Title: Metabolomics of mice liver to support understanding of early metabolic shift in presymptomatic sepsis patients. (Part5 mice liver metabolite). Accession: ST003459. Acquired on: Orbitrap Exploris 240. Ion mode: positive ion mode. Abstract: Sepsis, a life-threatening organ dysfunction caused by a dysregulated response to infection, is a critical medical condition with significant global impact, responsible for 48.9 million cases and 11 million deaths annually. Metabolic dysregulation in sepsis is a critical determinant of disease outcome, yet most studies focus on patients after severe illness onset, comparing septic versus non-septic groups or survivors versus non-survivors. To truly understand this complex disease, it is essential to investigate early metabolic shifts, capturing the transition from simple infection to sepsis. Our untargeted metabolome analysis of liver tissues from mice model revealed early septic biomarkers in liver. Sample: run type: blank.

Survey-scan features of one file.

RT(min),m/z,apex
8.92,120.102,1.0e5
8.92,213.185,1.0e5
8.92,382.301,8.3e4
8.92,287.149,7.3e4
8.93,299.079,3.7e5
8.93,299.062,3.6e5
8.93,411.094,3.1e5
8.93,181.071,2.2e5
8.93,163.061,2.1e5
8.93,331.002,1.7e5
8.93,225.061,1.3e5
8.93,460.780,1.1e5
8.94,149.045,2.5e5
8.94,226.141,1.5e5
8.94,554.411,1.3e5
8.94,413.266,1.3e5
8.94,427.267,1.1e5
8.94,217.068,1.1e5
8.94,280.105,1.1e5
8.95,330.210,2.0e5
8.95,128.071,1.4e5
8.95,357.147,1.2e5
8.95,298.877,1.2e5
8.95,513.322,1.0e5
8.95,335.165,1.0e5
8.95,512.795,1.0e5
8.95,197.154,9.3e4
8.95,372.892,9.0e4
8.95,151.112,7.7e4
8.95,313.329,7.4e4
8.95,365.303,6.1e4
8.97,233.211,4.5e5
8.97,317.115,4.3e5
8.97,181.050,3.9e5
8.97,359.291,3.2e5
8.97,579.293,2.2e5
8.97,190.077,9.6e4
8.97,518.812,9.5e4
8.97,255.158,8.3e4
8.97,499.314,7.4e4
8.98,207.174,1.7e5
8.98,227.164,1.3e5
9.00,217.143,3.0e5
9.00,332.331,2.9e5
9.00,111.044,1.9e5
9.00,194.116,1.8e5
9.00,100.076,1.4e5
9.00,685.436,1.4e5
9.00,211.133,9.7e4
9.01,281.173,3.5e5
9.01,277.237,3.0e5
9.01,553.408,2.8e5
9.01,361.327,1.4e5
9.01,394.280,1.2e5
9.02,359.243,4.0e5
9.02,87.083,2.2e5
9.02,267.925,1.7e5
9.02,251.000,1.7e5
9.02,158.154,1.1e5
9.02,277.180,1.1e5
9.02,661.312,9.2e4
9.02,146.974,8.4e4
9.03,253.216,1.8e5
9.03,659.983,1.7e5
9.03,226.217,1.1e5
9.03,327.078,9.9e4
9.04,293.209,2.5e5
9.04,432.280,1.5e5
9.04,283.175,1.4e5
9.04,165.091,1.0e5
9.05,659.482,4.5e5
9.05,415.248,3.0e5
9.05,371.315,1.5e5
9.05,133.086,1.5e5
9.06,355.215,3.6e5
9.06,758.571,2.6e5
9.06,183.174,2.0e5
9.06,235.169,1.3e5
9.07,131.070,2.2e5
9.07,316.321,2.1e5
9.08,357.244,4.5e5
9.08,406.297,4.1e5
9.08,375.255,3.8e5
9.08,727.478,3.5e5
9.08,411.253,2.6e5
9.08,90.091,1.3e5
9.08,253.143,1.3e5
9.09,396.240,1.5e5
9.09,83.060,1.5e5
9.09,280.105,1.3e5
9.10,226.951,2.1e5
9.10,172.153,1.3e5
9.10,227.164,1.2e5
9.12,297.082,4.1e5
9.12,746.981,2.3e5
9.12,791.257,1.6e5
9.12,119.959,1.3e5
9.12,298.877,1.2e5
9.12,300.202,1.1e5
9.13,592.129,2.6e5
9.14,363.320,3.8e5
9.14,421.323,3.4e5
9.14,789.036,3.0e5
9.14,283.175,1.4e5
9.14,102.091,1.1e5
9.15,747.562,4.4e5
9.15,685.436,1.7e5
9.15,832.506,1.4e5
9.16,675.462,4.2e5
9.16,747.509,3.3e5
9.16,835.860,1.8e5
9.16,660.487,1.7e5
9.16,130.963,1.6e5
9.16,678.338,1.3e5
9.16,123.092,1.3e5
9.17,467.205,2.8e5
9.17,445.223,2.2e5
9.17,71.085,2.0e5
9.17,186.149,1.3e5
9.17,251.070,1.2e5
9.19,326.378,4.3e5
9.19,749.611,4.2e5
9.19,750.559,3.7e5
9.19,709.585,3.0e5
9.19,572.437,2.1e5
9.19,213.185,2.0e5
9.19,245.100,2.0e5
9.19,946.975,1.8e5
9.19,278.888,1.5e5
9.19,747.141,1.3e5
9.20,396.332,4.0e5
9.20,749.242,3.5e5
9.20,440.358,3.1e5
9.20,484.384,2.6e5
9.20,422.311,2.4e5
9.20,528.411,2.2e5
9.20,748.720,2.1e5
9.20,387.274,2.0e5
9.20,267.925,1.4e5
9.21,945.510,4.4e5
9.21,711.981,4.3e5
9.21,790.867,3.9e5
9.21,255.232,3.4e5
9.21,745.718,3.3e5
9.21,675.749,2.9e5
9.21,683.294,2.1e5
9.21,835.805,1.8e5
9.22,834.569,4.7e5
9.22,711.931,4.4e5
9.22,709.535,4.4e5
9.22,945.238,4.1e5
9.22,708.485,4.1e5
9.22,711.782,3.7e5
9.22,945.577,3.5e5
9.22,712.081,3.4e5
9.22,712.132,3.4e5
9.22,784.146,1.9e5
9.24,747.879,4.6e5
9.24,835.510,4.2e5
9.24,749.454,3.9e5
9.24,791.088,3.6e5
9.24,637.469,3.1e5
9.24,791.254,3.1e5
9.24,712.032,2.9e5
9.24,676.509,2.8e5
9.24,887.540,2.8e5
9.25,791.200,4.6e5
9.25,945.642,4.4e5
9.25,886.103,4.3e5
9.25,790.813,4.3e5
9.25,788.424,4.1e5
9.25,747.511,3.8e5
9.25,792.254,3.8e5
9.25,790.976,3.2e5
9.25,887.851,3.1e5
9.25,835.744,3.1e5
9.25,946.712,1.8e5
9.26,323.200,4.7e5
9.26,385.293,4.2e5
9.26,415.209,4.1e5
9.26,837.563,4.0e5
9.26,201.185,4.0e5
9.26,81.070,2.3e5
9.26,785.483,2.0e5
9.27,503.205,4.2e5
9.27,887.602,4.1e5
9.27,301.218,3.9e5
9.27,675.700,3.9e5
9.27,310.238,3.1e5
9.27,790.423,2.9e5
9.27,834.685,2.8e5
9.27,83.085,2.4e5
9.27,888.976,2.0e5
9.28,749.348,4.1e5
9.28,748.722,4.0e5
9.28,791.034,3.9e5
9.28,945.710,3.6e5
9.28,233.190,3.4e5
9.28,788.371,3.1e5
9.28,747.040,2.7e5
